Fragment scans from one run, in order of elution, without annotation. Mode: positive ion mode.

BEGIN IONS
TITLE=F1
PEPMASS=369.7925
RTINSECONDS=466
353.3022 5
352.3090 30
351.3064 22
350.3189 100
340.2751 6
308.3061 6
END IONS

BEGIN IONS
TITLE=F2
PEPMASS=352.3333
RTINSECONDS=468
334.3034 90
333.2033 6
310.3189 26
309.1774 6
308.2577 35
292.2710 23
275.1729 12
191.1109 6
188.0207 11
187.0738 100
END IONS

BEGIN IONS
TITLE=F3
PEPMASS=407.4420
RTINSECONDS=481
390.2906 13
389.2523 10
337.2114 6
336.2125 34
204.0675 5
203.0112 100
END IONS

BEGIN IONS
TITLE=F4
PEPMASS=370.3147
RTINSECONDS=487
353.2959 21
352.2781 100
351.2830 77
350.2761 15
333.2867 5
310.2609 11
309.2501 7
258.1868 5
END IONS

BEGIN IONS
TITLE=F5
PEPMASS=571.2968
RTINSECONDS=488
556.9857 31
555.9614 100
554.9587 19
554.0051 39
552.9985 100
538.9916 22
525.0530 21
522.0236 24
511.0243 30
508.1857 16
END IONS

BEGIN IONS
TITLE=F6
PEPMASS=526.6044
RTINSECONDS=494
511.1579 7
510.1842 100
509.1920 21
508.1762 25
507.0167 15
482.3130 8
480.1612 9
479.1662 8
467.1832 7
465.2402 10
END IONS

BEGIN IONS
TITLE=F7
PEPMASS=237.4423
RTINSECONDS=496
220.0519 12
219.1639 100
206.0535 28
201.1378 28
192.0045 9
191.1775 56
160.9751 8
159.1139 8
135.1553 15
109.0905 8
END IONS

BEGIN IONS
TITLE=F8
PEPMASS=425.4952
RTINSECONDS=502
409.2387 15
408.2948 28
407.2391 100
397.2332 12
389.2827 20
341.1971 29
323.1934 13
313.1990 25
295.1868 17
245.1822 17
END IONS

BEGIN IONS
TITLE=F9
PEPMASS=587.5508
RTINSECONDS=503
555.9594 22
554.9676 91
526.9768 16
427.3129 100
409.2830 84
391.2925 15
331.9900 7
331.0051 50
303.0042 5
END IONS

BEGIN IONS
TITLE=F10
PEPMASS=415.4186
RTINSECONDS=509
397.1479 16
295.0641 65
279.0942 6
277.0640 20
276.8437 4
247.0245 9
133.0655 17
127.0652 14
120.1187 16
119.1367 100
END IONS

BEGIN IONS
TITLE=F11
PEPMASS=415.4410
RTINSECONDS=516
398.2354 7
397.1800 17
295.0634 32
279.0771 5
277.0781 12
259.0046 6
247.0919 5
133.0721 18
120.1063 13
119.1160 100
END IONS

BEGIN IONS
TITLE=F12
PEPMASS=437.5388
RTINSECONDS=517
421.7715 9
421.1535 13
420.2025 15
419.2526 35
418.2683 31
407.1540 11
304.1250 11
303.0375 100
281.1030 9
161.0916 30
END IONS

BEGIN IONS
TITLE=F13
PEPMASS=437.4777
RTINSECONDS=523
421.2923 30
420.3373 74
419.2385 91
418.2496 100
408.2462 16
391.2093 18
378.2581 23
374.3208 18
303.0879 84
161.1449 19
END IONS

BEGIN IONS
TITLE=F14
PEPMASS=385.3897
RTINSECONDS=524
368.2969 16
367.2342 32
366.2641 100
350.3441 5
285.2343 5
284.2142 13
271.1447 5
244.2340 5
237.1195 5
227.1940 10
END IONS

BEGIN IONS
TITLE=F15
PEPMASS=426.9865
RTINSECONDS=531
246.1550 13
245.1756 100
174.1357 10
173.1255 13
END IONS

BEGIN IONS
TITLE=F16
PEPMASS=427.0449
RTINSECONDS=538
410.2903 11
409.2976 35
408.2610 21
407.3050 32
391.2906 12
390.2702 9
389.2450 19
245.1998 100
174.1671 9
173.1083 15
END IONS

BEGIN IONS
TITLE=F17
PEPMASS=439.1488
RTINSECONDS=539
421.3120 5
419.2883 4
303.1530 5
279.2302 16
162.1217 11
161.1144 100
END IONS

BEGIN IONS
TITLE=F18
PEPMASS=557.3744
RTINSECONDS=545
541.0258 8
539.9854 36
539.0013 100
526.9862 14
526.0070 33
525.0092 48
513.1041 6
END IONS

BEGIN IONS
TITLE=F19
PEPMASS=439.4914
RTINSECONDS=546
423.2421 100
422.2579 25
421.2617 35
420.2950 29
405.2191 24
311.1671 12
305.1539 12
281.1173 12
162.1157 12
161.1437 82
END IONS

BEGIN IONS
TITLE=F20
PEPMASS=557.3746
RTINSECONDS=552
541.0374 10
540.0010 35
539.0361 100
527.0178 10
526.0319 43
525.0269 42
513.0499 7
END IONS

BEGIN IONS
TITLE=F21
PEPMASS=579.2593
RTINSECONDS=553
577.2823 6
562.0779 7
561.0372 10
560.2524 10
550.0151 14
548.9731 62
547.9886 100
546.9299 7
531.0070 20
495.1311 5
END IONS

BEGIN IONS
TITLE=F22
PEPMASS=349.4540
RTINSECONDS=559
332.1497 21
331.1737 100
247.0988 5
189.1037 14
END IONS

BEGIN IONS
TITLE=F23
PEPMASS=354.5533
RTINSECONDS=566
337.2932 25
336.2980 100
295.2914 10
294.3139 39
END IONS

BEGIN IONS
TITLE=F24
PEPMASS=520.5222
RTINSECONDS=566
504.1884 4
503.2783 23
502.3134 84
185.0753 8
184.0618 100
END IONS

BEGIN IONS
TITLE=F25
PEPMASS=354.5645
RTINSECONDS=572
337.2904 29
336.3077 100
295.3484 8
294.3115 47
END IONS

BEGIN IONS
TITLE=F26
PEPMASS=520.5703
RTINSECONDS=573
504.2208 9
503.3325 33
502.3027 100
501.1179 4
479.1905 17
478.1786 7
477.1502 18
315.1572 8
185.0031 9
184.0749 87
END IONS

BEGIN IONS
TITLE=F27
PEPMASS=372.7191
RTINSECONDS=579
355.3176 11
354.3011 100
353.3232 14
END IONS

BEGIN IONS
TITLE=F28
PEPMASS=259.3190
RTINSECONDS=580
235.7937 21
203.1290 84
202.0790 56
200.9910 14
189.9140 15
189.1360 100
175.1779 19
161.1346 15
160.1811 24
135.1776 15
END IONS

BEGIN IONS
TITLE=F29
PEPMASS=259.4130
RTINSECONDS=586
243.1829 67
241.2113 36
233.2535 40
231.1860 73
230.2255 75
203.0767 100
202.1634 60
190.2142 80
189.0543 91
161.0975 71
END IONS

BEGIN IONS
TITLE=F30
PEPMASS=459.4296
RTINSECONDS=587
443.2413 6
442.3823 8
441.2939 7
440.3004 5
329.2415 5
262.1543 19
261.1498 100
259.1321 7
233.1925 11
END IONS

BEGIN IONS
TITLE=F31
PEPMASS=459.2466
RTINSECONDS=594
442.2883 25
441.2730 61
440.3287 100
439.2747 60
423.3195 13
421.2483 15
411.2796 12
275.1367 38
262.1895 12
261.1826 58
END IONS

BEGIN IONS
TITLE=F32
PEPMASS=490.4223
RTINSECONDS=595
474.3040 6
473.3245 31
472.2727 100
458.2133 5
456.2758 5
455.2854 23
454.2548 72
436.2678 17
END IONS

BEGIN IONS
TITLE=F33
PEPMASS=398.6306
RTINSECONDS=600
381.3110 17
380.3463 100
339.3243 18
338.3452 89
296.3244 9
END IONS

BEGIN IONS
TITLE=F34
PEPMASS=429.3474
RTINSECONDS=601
411.3306 9
410.2818 7
383.2032 5
340.2377 8
248.1575 19
247.1503 100
177.0815 8
176.0811 36
175.0626 6
161.1151 10
END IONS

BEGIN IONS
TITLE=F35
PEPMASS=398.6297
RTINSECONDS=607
381.3206 22
380.3311 100
340.3595 4
339.3231 18
338.3360 94
296.3563 5
END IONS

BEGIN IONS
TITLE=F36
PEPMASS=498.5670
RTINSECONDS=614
482.3115 10
481.3568 37
480.3431 100
457.0782 4
236.0686 8
END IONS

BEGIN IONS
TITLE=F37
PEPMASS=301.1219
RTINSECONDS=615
284.0219 13
283.0628 22
276.8433 34
273.3032 53
244.9952 100
211.1468 53
197.0216 50
190.0652 20
170.9584 17
163.2094 13
END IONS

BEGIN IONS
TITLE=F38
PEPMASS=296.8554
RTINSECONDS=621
291.1778 18
279.1684 19
277.1613 60
254.2619 28
251.0208 28
240.1408 18
161.1783 29
125.1463 100
123.1132 18
111.0769 92
END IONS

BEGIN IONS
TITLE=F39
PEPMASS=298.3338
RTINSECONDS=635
296.6951 6
279.1824 100
262.0840 5
254.1148 8
243.1711 29
212.1470 17
198.2061 12
183.1783 9
179.1759 4
151.1471 8
END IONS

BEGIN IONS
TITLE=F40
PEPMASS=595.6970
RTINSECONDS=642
577.2239 11
510.1457 49
509.2391 100
470.0513 17
469.1560 73
331.0959 36
287.1494 17
271.1161 19
243.1017 18
199.1445 11
END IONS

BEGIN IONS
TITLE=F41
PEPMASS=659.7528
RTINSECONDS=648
643.3367 34
642.3083 100
641.3854 39
513.3338 19
428.2971 20
377.2707 17
359.3086 16
303.2744 34
283.1475 11
232.1185 23
END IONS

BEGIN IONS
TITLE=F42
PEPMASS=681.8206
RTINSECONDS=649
665.3164 34
664.3232 100
637.3006 27
636.3242 67
594.3463 11
554.3389 19
553.3210 53
536.3442 12
535.3324 38
405.1693 14
END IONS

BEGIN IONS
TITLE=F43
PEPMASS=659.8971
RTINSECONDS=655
644.3411 39
643.3354 49
642.3430 100
641.3354 39
513.3234 26
430.2981 23
428.2896 19
359.2721 18
303.2675 38
232.1114 39
END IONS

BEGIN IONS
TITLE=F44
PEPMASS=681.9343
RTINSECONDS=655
666.3489 57
665.3194 32
664.3761 100
639.4120 21
638.3500 65
637.3171 28
636.3126 51
555.3301 51
553.3258 54
535.2994 28
END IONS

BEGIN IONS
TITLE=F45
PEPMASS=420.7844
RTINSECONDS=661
402.2934 8
375.2978 7
374.3101 24
359.1872 12
285.2354 13
211.9701 7
140.0391 17
125.0982 10
124.0616 100
122.0747 7
END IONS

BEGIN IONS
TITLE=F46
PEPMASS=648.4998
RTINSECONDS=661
550.2319 12
549.2656 42
536.2441 28
535.2688 100
464.2241 25
463.2260 87
436.2234 16
435.2686 47
336.1724 31
322.1272 18
END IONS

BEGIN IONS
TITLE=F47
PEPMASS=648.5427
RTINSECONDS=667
563.2626 20
536.2312 36
535.2470 100
522.2180 14
521.2438 29
463.2281 36
435.2655 24
336.1390 24
322.1603 16
308.1107 26
END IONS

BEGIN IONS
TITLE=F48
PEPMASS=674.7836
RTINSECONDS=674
657.3198 43
656.3759 100
520.3439 22
513.3071 59
428.2899 55
377.2945 25
359.2929 32
304.3275 23
303.2717 62
247.1131 70
END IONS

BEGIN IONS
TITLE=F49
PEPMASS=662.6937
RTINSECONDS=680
551.2783 4
550.2356 30
549.2262 100
450.2095 11
449.2513 31
354.1706 10
337.1595 16
336.1620 51
218.1330 8
END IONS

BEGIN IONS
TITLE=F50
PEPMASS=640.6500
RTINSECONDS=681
613.3733 4
612.3089 21
528.2036 4
527.2678 22
427.2240 33
215.1819 8
214.1137 56
197.1010 15
196.1406 100
186.1478 5
END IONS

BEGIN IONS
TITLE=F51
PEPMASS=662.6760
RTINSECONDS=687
551.2203 6
550.2578 37
549.2509 100
450.2478 8
449.2325 27
354.1531 9
337.1721 14
336.1541 60
218.1050 6
END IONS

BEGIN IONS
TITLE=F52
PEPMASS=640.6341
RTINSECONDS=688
612.2060 15
528.2170 14
527.2392 32
445.2475 5
428.2420 10
427.2283 22
214.1073 42
197.1860 8
196.1297 100
186.1820 5
END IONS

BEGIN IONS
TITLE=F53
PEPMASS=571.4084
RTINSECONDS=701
555.2694 7
554.2877 43
553.2996 100
486.2976 10
484.2969 5
468.2642 6
344.2255 6
343.2267 26
277.1233 6
251.1016 29
END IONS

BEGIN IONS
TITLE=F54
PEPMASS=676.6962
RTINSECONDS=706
564.2757 35
563.2497 100
550.2419 16
549.2350 46
463.2585 24
449.1853 13
351.1485 13
350.1798 29
337.1342 14
336.1655 52
END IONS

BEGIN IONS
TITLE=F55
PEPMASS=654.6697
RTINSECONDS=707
626.2758 20
541.2781 38
527.2277 25
441.2056 30
427.2593 16
228.1558 30
214.1159 52
211.1543 17
210.1408 100
196.1342 76
END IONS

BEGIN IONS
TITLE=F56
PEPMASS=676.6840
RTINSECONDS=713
564.2260 30
563.2372 100
550.2380 14
549.2552 50
463.2280 23
449.2044 12
351.1606 8
350.1937 33
337.1248 14
336.1442 54
END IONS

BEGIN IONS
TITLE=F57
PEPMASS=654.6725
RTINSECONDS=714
626.3080 16
541.2358 27
527.2674 21
441.2506 30
427.2402 11
228.1247 16
214.1501 37
211.1777 12
210.1352 100
196.1269 69
END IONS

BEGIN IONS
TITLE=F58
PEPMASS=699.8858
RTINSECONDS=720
656.3221 7
655.2836 41
654.3234 100
210.1505 11
196.1491 5
END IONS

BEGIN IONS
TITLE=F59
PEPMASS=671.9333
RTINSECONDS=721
656.2991 5
655.2999 34
654.3626 100
END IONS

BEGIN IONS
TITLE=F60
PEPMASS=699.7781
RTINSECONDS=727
656.2872 10
655.2966 31
654.3394 100
653.8926 5
210.1044 10
196.0782 7
END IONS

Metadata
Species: Fungi
Mass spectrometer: amaZon X
Preparation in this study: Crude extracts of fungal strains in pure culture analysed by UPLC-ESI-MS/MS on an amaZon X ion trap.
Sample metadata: method: UPLC-ESI-MS/MS, amaZon X; material: crude extract of pure fungal culture; setting: root endosphere isolate
Data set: Metabolomics-based chemotaxonomy of root endophytic fungi - UPLC-ESI-MS/MS dataset
